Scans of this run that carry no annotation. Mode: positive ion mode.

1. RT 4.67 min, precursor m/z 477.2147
strong (>30%): 417.159 361.099 335.179
medium (5-30%): 305.034 279.117 271.206 243.179 223.059 213.161
weak (<5%): 287.028 243.169 241.060 225.072 215.159 215.143 193.044

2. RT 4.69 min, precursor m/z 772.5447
strong (>30%): 772.549
medium (5-30%): 621.311 509.184 453.122 279.113 223.052 184.073
weak (<5%): 770.098 638.332 565.249 433.152 397.062 377.087 335.177 297.124 271.208 241.064 215.144

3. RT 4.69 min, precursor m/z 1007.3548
strong (>30%): 947.223 772.532 696.915 696.444 696.398
medium (5-30%): 643.278 289.011

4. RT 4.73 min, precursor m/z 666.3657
strong (>30%): 666.368 621.310
medium (5-30%): 565.248 509.186
weak (<5%): 453.122 433.153 335.175 279.115 271.207

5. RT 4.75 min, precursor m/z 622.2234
strong (>30%): 566.252 510.189 509.186 454.127
medium (5-30%): 565.248 453.123 434.158 433.154 398.063 397.061 336.181 335.178 280.119 279.115 272.210 271.206 224.056 223.052

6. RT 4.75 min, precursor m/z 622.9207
strong (>30%): 566.251 510.190 509.186
medium (5-30%): 565.248 454.127 453.125 434.157 433.155 398.065 397.059 336.182 335.178 280.119 279.115 272.210 271.206 224.056 223.052

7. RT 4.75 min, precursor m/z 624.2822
strong (>30%): 568.258 567.253 512.194 511.193
medium (5-30%): 510.185 456.133 455.131 454.127 338.188 337.182 336.180 281.121 280.118 279.114 272.211 225.058 224.054 223.051

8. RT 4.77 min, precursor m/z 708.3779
strong (>30%): 708.378
medium (5-30%): 621.313 88.077
weak (<5%): 622.332 565.242 509.188 433.158 279.111 184.084 184.074 70.072

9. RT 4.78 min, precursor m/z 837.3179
strong (>30%): 837.321 643.292
medium (5-30%): 217.018

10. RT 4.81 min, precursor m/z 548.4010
strong (>30%): 548.408
medium (5-30%): 530.396 394.404 376.395
weak (<5%): 546.681 513.436 513.420 505.361 488.061 474.371 333.359 275.022 264.264 257.211 256.272 256.261 155.012

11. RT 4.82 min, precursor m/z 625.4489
strong (>30%): 565.247 509.185
medium (5-30%): 625.440 569.262 513.192 512.189 457.130 453.131 431.115 271.209 237.083 223.055 195.037
weak (<5%): 568.253 455.133 453.103 335.186 225.054

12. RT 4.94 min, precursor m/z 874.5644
strong (>30%): 874.577
medium (5-30%): 789.525 789.473
weak (<5%): 814.476 754.291 680.378 253.085 195.034 184.073 59.065

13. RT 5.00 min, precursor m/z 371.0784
strong (>30%): 195.036 116.969
medium (5-30%): 355.064 353.046 329.007 311.000 268.951 192.898 134.980
weak (<5%): 294.999 293.007 266.998 226.897 184.855 159.012 118.985 88.938

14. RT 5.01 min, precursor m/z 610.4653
strong (>30%): 431.391
medium (5-30%): 593.451 416.209 355.068 165.091
weak (<5%): 551.350 431.426 266.997 256.963

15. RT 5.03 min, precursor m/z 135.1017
strong (>30%): 135.102 73.067
medium (5-30%): 117.090 98.978 89.062
weak (<5%): 91.081

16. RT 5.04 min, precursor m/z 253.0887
strong (>30%): 195.036 116.969 59.064
medium (5-30%): 253.089 134.979
weak (<5%): 159.017 152.988 114.954 88.937

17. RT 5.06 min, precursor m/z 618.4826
strong (>30%): 618.480
medium (5-30%): 618.447 618.426 618.281 618.207 618.179
weak (<5%): 618.524

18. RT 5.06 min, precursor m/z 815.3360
strong (>30%): 815.338 797.055 621.041 603.032 427.014 195.036
medium (5-30%): 638.456 603.069 324.904 134.976 116.969
weak (<5%): 797.096 445.018

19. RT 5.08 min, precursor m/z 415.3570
strong (>30%): 415.352 191.106 177.091 151.074
medium (5-30%): 221.117 205.120 175.114 165.089

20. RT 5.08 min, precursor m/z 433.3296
strong (>30%): 415.067 239.001 195.035 149.022 85.103
medium (5-30%): 307.191 293.172 275.159 232.987 197.040 149.036 141.165 99.114 85.114 71.095 71.088 57.083 57.075

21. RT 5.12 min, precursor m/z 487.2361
strong (>30%): 487.242 427.011 417.159
medium (5-30%): 417.200 361.095 324.906 232.980 229.003 210.988 165.029 147.020
weak (<5%): 406.760 305.030 223.053 159.023 148.888 147.119 57.074

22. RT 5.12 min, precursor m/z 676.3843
strong (>30%): 184.073
medium (5-30%): 185.076
weak (<5%): 674.397 658.527 657.531 616.184 125.000

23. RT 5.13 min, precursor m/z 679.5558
strong (>30%): 679.562 184.072
medium (5-30%): 186.078 185.075 59.064
weak (<5%): 124.999

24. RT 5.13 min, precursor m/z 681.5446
strong (>30%): 681.549 622.474 621.308
medium (5-30%): 639.308 509.180 498.488 468.475
weak (<5%): 622.508 620.505 565.249 509.216 492.473 474.478 453.124 331.130 279.125 271.209 223.054

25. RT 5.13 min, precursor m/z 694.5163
strong (>30%): 694.517
medium (5-30%): 579.532 492.477 474.465
weak (<5%): 664.997 664.974 654.431 628.391 624.427 622.486 610.389 579.573 579.495 448.790 419.241 346.017 280.260 86.099

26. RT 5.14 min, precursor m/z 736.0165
strong (>30%): 736.019 697.526
medium (5-30%): 706.030 706.006 698.535 698.507 677.541 676.481 638.457 624.402 514.460 444.219 442.826
weak (<5%): 639.460

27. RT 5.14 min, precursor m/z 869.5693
strong (>30%): 675.543
medium (5-30%): 869.563 184.073
weak (<5%): 184.090

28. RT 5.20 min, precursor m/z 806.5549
strong (>30%): 806.556 661.468
medium (5-30%): 184.073
weak (<5%): 804.010 760.547 706.465 693.461 690.470 689.462 662.479 660.457 606.413 550.351 537.348 222.089

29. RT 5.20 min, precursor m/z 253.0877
strong (>30%): 195.036 116.969 59.064
medium (5-30%): 253.090 134.980
weak (<5%): 152.991 114.954 88.937

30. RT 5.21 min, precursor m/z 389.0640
strong (>30%): 195.036 116.969
medium (5-30%): 389.062 371.053 134.979
weak (<5%): 329.012 152.989

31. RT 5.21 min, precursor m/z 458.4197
strong (>30%): 458.419
medium (5-30%): 325.306 174.148
weak (<5%): 440.400 156.141 98.105

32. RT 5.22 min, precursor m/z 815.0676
strong (>30%): 184.074
medium (5-30%): 815.058 797.049 621.049 603.035 603.021 427.011 324.911 124.999
weak (<5%): 797.077 427.039 166.064

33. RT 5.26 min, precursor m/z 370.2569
strong (>30%): 370.257 361.253 162.947
medium (5-30%): 262.254 222.021
weak (<5%): 355.248 348.219 294.213 198.118 184.078 184.067 136.935 121.103 118.924 105.074 93.070 86.098 55.060

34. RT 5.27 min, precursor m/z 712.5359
strong (>30%): 712.541
medium (5-30%): 701.558 664.470 518.493 500.483 184.075
weak (<5%): 695.515 683.003 664.445 653.469 646.444 540.489 540.471 453.794 409.190 330.038 280.268 262.252

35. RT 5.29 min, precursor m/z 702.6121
strong (>30%): 185.077 184.074
medium (5-30%): 700.331 684.552
weak (<5%): 125.001

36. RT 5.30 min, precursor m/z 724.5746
strong (>30%): 665.471 541.480
medium (5-30%): 664.467 540.473
weak (<5%): 501.489 146.983

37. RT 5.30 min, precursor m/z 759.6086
strong (>30%): 701.558 184.074

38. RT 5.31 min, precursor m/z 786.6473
strong (>30%): 786.641
medium (5-30%): 715.585 184.073 86.099
weak (<5%): 784.142 728.520 724.546 262.250 198.091

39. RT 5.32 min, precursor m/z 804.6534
strong (>30%): 804.659
medium (5-30%): 184.076
weak (<5%): 745.503 745.461 723.571 723.544 720.541 664.470 540.482 185.080 146.982 104.115 104.107

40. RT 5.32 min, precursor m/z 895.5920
strong (>30%): 701.558
medium (5-30%): 895.587 184.073

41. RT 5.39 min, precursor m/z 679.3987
strong (>30%): 679.397
medium (5-30%): 621.346 59.063
weak (<5%): 184.075 59.086

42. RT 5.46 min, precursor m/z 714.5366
strong (>30%): 714.542 184.073
medium (5-30%): 696.565 655.508 655.479 654.476 531.491 530.478 529.471
weak (<5%): 528.477 166.061 125.007

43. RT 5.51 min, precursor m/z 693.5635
strong (>30%): 693.562
medium (5-30%): 186.080 185.079 184.074
weak (<5%): 187.089

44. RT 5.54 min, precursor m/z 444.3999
strong (>30%): 427.378 315.255 185.119 139.111
medium (5-30%): 203.119
weak (<5%): 195.039

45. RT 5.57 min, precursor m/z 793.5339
strong (>30%): 599.459
medium (5-30%): 734.424 711.536 184.074
weak (<5%): 791.060 753.524 741.599 735.566 733.568 711.555 593.454 491.290 490.295 431.217 409.166 185.078

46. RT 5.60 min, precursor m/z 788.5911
strong (>30%): 788.586 730.537
medium (5-30%): 184.073
weak (<5%): 594.480

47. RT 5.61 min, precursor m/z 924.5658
strong (>30%): 730.537
medium (5-30%): 924.569 184.074

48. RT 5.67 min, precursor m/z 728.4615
strong (>30%): 219.174 184.073
medium (5-30%): 728.466 720.541
weak (<5%): 710.564 185.074 184.096 163.110

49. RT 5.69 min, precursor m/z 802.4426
strong (>30%): 220.178 219.175
medium (5-30%): 785.529
weak (<5%): 784.529 743.465 729.468 203.143

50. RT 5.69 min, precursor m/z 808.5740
strong (>30%): 808.569
medium (5-30%): 184.073
weak (<5%): 805.955 694.466 681.445 678.477 650.443 649.459 590.361 590.339 550.352 537.345 452.235 372.177 222.090 220.179 219.175 185.075

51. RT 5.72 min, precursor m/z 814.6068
strong (>30%): 756.554
medium (5-30%): 814.602 755.466 631.470 184.072

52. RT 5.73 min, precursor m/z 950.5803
strong (>30%): 756.553
medium (5-30%): 950.583 184.073

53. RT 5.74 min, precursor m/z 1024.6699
strong (>30%): 830.569
medium (5-30%): 1024.683 184.073
weak (<5%): 520.513

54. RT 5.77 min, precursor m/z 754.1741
strong (>30%): 725.560 667.490 597.495 524.318 478.324 184.073
medium (5-30%): 727.571 727.538 726.558 704.637 704.592 704.555 703.600 703.572 524.355 479.333 185.079 124.997

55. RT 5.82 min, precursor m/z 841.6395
strong (>30%): 841.641
medium (5-30%): 806.575 783.568 782.573 770.553 184.074 86.098
weak (<5%): 770.577 544.346 520.338 198.088 185.078 71.079

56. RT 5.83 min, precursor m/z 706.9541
strong (>30%): 186.078 185.076 184.073
medium (5-30%): 688.574 125.000
weak (<5%): 187.081 86.098

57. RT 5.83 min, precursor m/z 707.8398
strong (>30%): 186.077 185.077 184.073
medium (5-30%): 187.081
weak (<5%): 705.339 705.299 689.597 689.569 188.082 124.999

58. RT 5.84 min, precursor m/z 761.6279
strong (>30%): 703.574 184.074
medium (5-30%): 761.632
weak (<5%): 524.325 185.081

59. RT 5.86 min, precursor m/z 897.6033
strong (>30%): 703.574
medium (5-30%): 897.600 184.073

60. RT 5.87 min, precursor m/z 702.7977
strong (>30%): 184.074
medium (5-30%): 685.564 684.559 185.079
weak (<5%): 264.267 125.006 125.000

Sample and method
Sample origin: Homo sapiens
Run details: method: QTOF positive mode; material: plasma
Project: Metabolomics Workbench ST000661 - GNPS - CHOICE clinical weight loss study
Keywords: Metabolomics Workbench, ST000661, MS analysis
